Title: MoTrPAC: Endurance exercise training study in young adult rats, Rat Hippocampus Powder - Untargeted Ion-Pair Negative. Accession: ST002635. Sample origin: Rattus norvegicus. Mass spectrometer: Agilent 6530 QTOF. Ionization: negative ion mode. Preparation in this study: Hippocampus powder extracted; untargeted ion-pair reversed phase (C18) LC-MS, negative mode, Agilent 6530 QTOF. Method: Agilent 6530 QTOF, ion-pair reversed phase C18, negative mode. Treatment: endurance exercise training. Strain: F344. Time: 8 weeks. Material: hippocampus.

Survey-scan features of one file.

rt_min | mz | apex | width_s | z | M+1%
12.72 | 653.029 | 9.9e2 | 5 | - | -
12.72 | 707.031 | 9.4e2 | 14 | - | -
12.77 | 693.027 | 1.0e3 | 13 | - | -
12.77 | 339.301 | 9.5e2 | 7 | - | -
12.78 | 593.018 | 9.9e2 | 9 | - | -
12.80 | 655.029 | 9.8e2 | 13 | - | -
12.82 | 615.027 | 1.2e3 | 12 | - | -
12.82 | 511.017 | 9.3e2 | 9 | - | -
12.83 | 474.235 | 1.2e3 | 5 | - | -
12.83 | 707.045 | 1.2e3 | 9 | - | -
12.83 | 563.034 | 1.1e3 | 8 | - | -
12.83 | 545.024 | 9.9e2 | 23 | - | -
12.83 | 687.038 | 9.8e2 | 10 | - | -
12.83 | 161.915 | 9.4e2 | 9 | - | -
12.85 | 551.032 | 1.4e3 | 33 | - | -
12.85 | 669.028 | 1.3e3 | 8 | - | -
12.85 | 713.048 | 1.0e3 | 13 | - | -
12.87 | 425.337 | 1.7e3 | 8 | - | -
12.87 | 609.036 | 1.6e3 | 17 | - | -
12.87 | 501.025 | 9.6e2 | 8 | - | -
12.88 | 695.018 | 1.2e3 | 8 | - | -
12.88 | 673.039 | 1.0e3 | 19 | 1 | 66
12.88 | 691.040 | 9.9e2 | 7 | - | -
12.90 | 1122.996 | 1.1e3 | 16 | - | -
12.93 | 573.032 | 1.0e3 | 25 | - | -
12.93 | 739.029 | 1.0e3 | 10 | - | -
12.95 | 599.024 | 1.4e3 | 7 | - | -
12.95 | 725.021 | 1.2e3 | 8 | - | -
12.95 | 577.029 | 1.1e3 | 31 | - | -
12.95 | 390.000 | 1.0e3 | 12 | - | -
12.97 | 609.025 | 1.4e3 | 9 | - | -
12.97 | 685.037 | 1.0e3 | 13 | - | -
12.97 | 505.009 | 1.0e3 | 11 | - | -
12.97 | 769.040 | 9.9e2 | 9 | - | -
12.97 | 561.026 | 9.6e2 | 30 | - | -
12.98 | 551.039 | 1.5e3 | 16 | - | -
12.98 | 659.040 | 1.4e3 | 8 | - | -
12.98 | 651.046 | 1.3e3 | 13 | - | -
12.98 | 733.039 | 1.2e3 | 20 | - | -
12.98 | 825.044 | 1.2e3 | 13 | - | -
12.98 | 577.039 | 1.0e3 | 7 | - | -
12.98 | 531.019 | 9.5e2 | 16 | - | -
13.00 | 727.029 | 1.6e3 | 7 | - | -
13.00 | 555.355 | 1.6e3 | 5 | 1 | 53
13.00 | 775.038 | 1.3e3 | 17 | - | -
13.00 | 761.041 | 1.2e3 | 11 | - | -
13.00 | 617.041 | 9.9e2 | 7 | - | -
13.02 | 558.328 | 2.3e3 | 7 | 1 | 51
13.02 | 605.038 | 1.2e3 | 19 | - | -
13.02 | 428.277 | 1.1e3 | 7 | - | -
13.02 | 905.036 | 1.1e3 | 14 | - | -
13.02 | 597.034 | 1.1e3 | 24 | 1 | 59
13.02 | 545.030 | 1.1e3 | 13 | - | -
13.02 | 561.035 | 1.1e3 | 14 | - | -
13.02 | 513.994 | 9.5e2 | 30 | - | -
13.03 | 401.899 | 2.5e3 | 78 | - | -
13.03 | 837.053 | 1.6e3 | 6 | - | -
13.03 | 673.030 | 1.6e3 | 7 | - | -
13.03 | 747.035 | 1.2e3 | 10 | - | -
13.03 | 661.042 | 1.2e3 | 13 | - | -
13.03 | 835.041 | 1.1e3 | 8 | - | -
13.03 | 537.023 | 9.3e2 | 11 | - | -
13.05 | 745.047 | 1.7e3 | 7 | - | -
13.05 | 611.030 | 1.2e3 | 6 | - | -
13.05 | 819.049 | 1.1e3 | 7 | - | -
13.07 | 639.037 | 1.6e3 | 9 | - | -
13.07 | 723.036 | 1.6e3 | 13 | - | -
13.07 | 575.038 | 1.5e3 | 6 | - | -
13.07 | 143.991 | 1.3e3 | 42 | - | -
13.07 | 663.022 | 1.2e3 | 25 | - | -
13.07 | 549.016 | 9.7e2 | 22 | - | -
13.08 | 385.270 | 1.2e3 | 7 | - | -
13.10 | 747.049 | 1.6e3 | 10 | - | -
13.10 | 573.021 | 1.3e3 | 9 | - | -
13.10 | 885.060 | 1.1e3 | 6 | - | -
13.10 | 927.048 | 1.0e3 | 11 | - | -
13.10 | 678.035 | 9.4e2 | 6 | - | -
13.10 | 542.330 | 9.3e2 | 6 | - | -
13.12 | 401.338 | 1.7e3 | 16 | - | -
13.12 | 801.043 | 1.6e3 | 20 | - | -
13.12 | 583.032 | 1.5e3 | 11 | - | -
13.12 | 251.096 | 1.5e3 | 4 | - | -
13.12 | 697.046 | 1.5e3 | 15 | - | -
13.12 | 661.023 | 1.4e3 | 9 | - | -
13.12 | 827.037 | 1.4e3 | 18 | - | -
13.12 | 486.230 | 1.4e3 | 6 | - | -
13.12 | 659.046 | 1.4e3 | 10 | - | -
13.12 | 817.047 | 1.2e3 | 16 | - | -
13.13 | 705.048 | 1.8e3 | 18 | - | -
13.13 | 585.029 | 1.5e3 | 8 | - | -
13.13 | 895.042 | 1.3e3 | 9 | - | -
13.13 | 596.021 | 1.2e3 | 11 | - | -
13.13 | 899.039 | 9.9e2 | 20 | - | -
13.15 | 615.037 | 1.7e3 | 28 | - | -
13.15 | 667.038 | 1.4e3 | 21 | - | -
13.15 | 861.039 | 1.3e3 | 17 | - | -
13.15 | 859.034 | 1.1e3 | 10 | - | -
13.15 | 919.031 | 1.1e3 | 13 | - | -
13.17 | 356.172 | 4.1e3 | 7 | - | -
13.17 | 293.176 | 3.1e3 | 7 | - | -
13.17 | 719.043 | 1.4e3 | 8 | - | -
13.17 | 563.027 | 1.3e3 | 23 | - | -
13.17 | 851.051 | 1.3e3 | 22 | - | -
13.17 | 676.039 | 1.1e3 | 17 | - | -
13.17 | 527.014 | 1.0e3 | 8 | - | -
13.17 | 939.046 | 9.8e2 | 13 | - | -
13.17 | 495.007 | 9.7e2 | 8 | - | -
13.18 | 378.154 | 3.3e3 | 6 | 1 | 27
13.18 | 375.179 | 3.1e3 | 5 | - | -
13.18 | 817.031 | 1.5e3 | 7 | - | -
13.18 | 700.035 | 1.4e3 | 14 | - | -
13.18 | 883.054 | 1.3e3 | 8 | - | -
13.18 | 917.041 | 1.1e3 | 8 | - | -
13.18 | 463.130 | 1.1e3 | 5 | - | -
13.18 | 925.058 | 1.0e3 | 9 | - | -
13.18 | 921.053 | 9.8e2 | 7 | - | -
13.20 | 741.042 | 2.3e3 | 21 | - | -
13.20 | 709.034 | 1.8e3 | 13 | - | -
13.20 | 867.042 | 1.7e3 | 15 | - | -
13.20 | 857.043 | 1.7e3 | 9 | - | -
13.20 | 671.033 | 1.7e3 | 30 | - | -
13.20 | 591.032 | 1.4e3 | 27 | - | -
13.20 | 549.025 | 1.4e3 | 13 | - | -
13.20 | 877.041 | 1.4e3 | 10 | - | -
13.20 | 708.037 | 1.2e3 | 26 | - | -
13.20 | 760.037 | 1.1e3 | 4 | - | -
13.20 | 571.034 | 1.0e3 | 11 | - | -
13.20 | 537.019 | 1.0e3 | 5 | - | -
13.20 | 614.017 | 9.7e2 | 13 | - | -
13.22 | 735.036 | 2.0e3 | 10 | - | -
13.22 | 711.037 | 1.9e3 | 18 | - | -
13.22 | 809.047 | 1.7e3 | 12 | - | -
13.22 | 813.049 | 1.4e3 | 8 | - | -
13.22 | 655.042 | 1.3e3 | 29 | - | -
13.22 | 533.036 | 1.3e3 | 9 | - | -
13.22 | 792.034 | 1.1e3 | 9 | - | -
13.22 | 509.011 | 1.1e3 | 8 | - | -
13.22 | 668.030 | 9.9e2 | 7 | - | -
13.22 | 529.025 | 9.9e2 | 17 | - | -
13.23 | 773.045 | 1.7e3 | 6 | - | -
13.23 | 829.041 | 1.5e3 | 17 | - | -
13.23 | 873.056 | 1.4e3 | 9 | - | -
13.23 | 511.017 | 1.4e3 | 19 | - | -
13.23 | 875.054 | 1.4e3 | 14 | - | -
13.23 | 935.072 | 1.3e3 | 5 | - | -
13.23 | 762.032 | 1.1e3 | 15 | - | -
13.23 | 951.051 | 9.9e2 | 11 | - | -
13.23 | 594.032 | 9.4e2 | 10 | - | -
13.23 | 955.043 | 9.3e2 | 6 | - | -
13.25 | 703.038 | 2.1e3 | 22 | - | -
13.25 | 633.039 | 2.1e3 | 8 | - | -
13.25 | 613.033 | 1.9e3 | 21 | - | -
13.25 | 777.035 | 1.8e3 | 4 | - | -
13.25 | 589.030 | 1.6e3 | 48 | - | -
13.27 | 763.041 | 1.6e3 | 15 | 1 | 66
13.27 | 982.017 | 1.4e3 | 17 | - | -
13.27 | 579.037 | 1.3e3 | 18 | - | -
13.27 | 554.008 | 1.3e3 | 61 | - | -
13.27 | 516.969 | 1.1e3 | 14 | - | -
13.27 | 604.031 | 9.3e2 | 12 | - | -
13.28 | 611.026 | 1.9e3 | 21 | - | -
13.28 | 551.031 | 1.8e3 | 18 | - | -
13.28 | 555.022 | 1.4e3 | 39 | - | -
13.28 | 718.044 | 1.2e3 | 9 | - | -
13.28 | 748.057 | 1.1e3 | 10 | - | -
13.30 | 843.045 | 2.0e3 | 27 | - | -
13.30 | 647.036 | 1.8e3 | 26 | - | -
13.30 | 635.036 | 1.6e3 | 24 | - | -
13.30 | 827.046 | 1.6e3 | 20 | - | -
13.30 | 903.057 | 1.6e3 | 8 | - | -
13.30 | 760.049 | 1.4e3 | 9 | - | -
13.30 | 680.038 | 1.3e3 | 21 | - | -
13.30 | 846.051 | 1.2e3 | 17 | - | -
13.30 | 862.055 | 1.1e3 | 8 | - | -
13.30 | 750.043 | 1.1e3 | 16 | - | -
13.30 | 515.022 | 9.8e2 | 11 | - | -
13.32 | 641.037 | 2.1e3 | 37 | - | -
13.32 | 745.035 | 2.0e3 | 32 | - | -
13.32 | 689.037 | 1.9e3 | 17 | - | -
13.32 | 597.036 | 1.6e3 | 12 | - | -
13.32 | 387.026 | 1.3e3 | 74 | - | -
13.32 | 545.019 | 1.3e3 | 9 | - | -
13.32 | 740.040 | 1.2e3 | 8 | - | -
13.32 | 766.043 | 1.2e3 | 4 | - | -
13.32 | 722.032 | 1.2e3 | 11 | - | -
13.32 | 650.028 | 1.0e3 | 9 | - | -
13.32 | 652.041 | 1.0e3 | 10 | - | -
13.32 | 784.041 | 1.0e3 | 16 | - | -
13.32 | 632.029 | 9.9e2 | 21 | - | -
13.33 | 587.021 | 1.8e3 | 44 | - | -
13.33 | 659.041 | 1.8e3 | 9 | - | -
13.33 | 613.025 | 1.7e3 | 21 | - | -
13.33 | 885.054 | 1.5e3 | 30 | - | -
13.33 | 917.053 | 1.4e3 | 13 | - | -
13.33 | 577.024 | 1.4e3 | 23 | - | -
13.33 | 525.022 | 1.3e3 | 8 | - | -
13.33 | 666.038 | 1.2e3 | 5 | - | -
13.33 | 931.052 | 1.1e3 | 17 | - | -
13.33 | 820.059 | 1.1e3 | 9 | - | -
13.33 | 774.040 | 1.1e3 | 13 | - | -
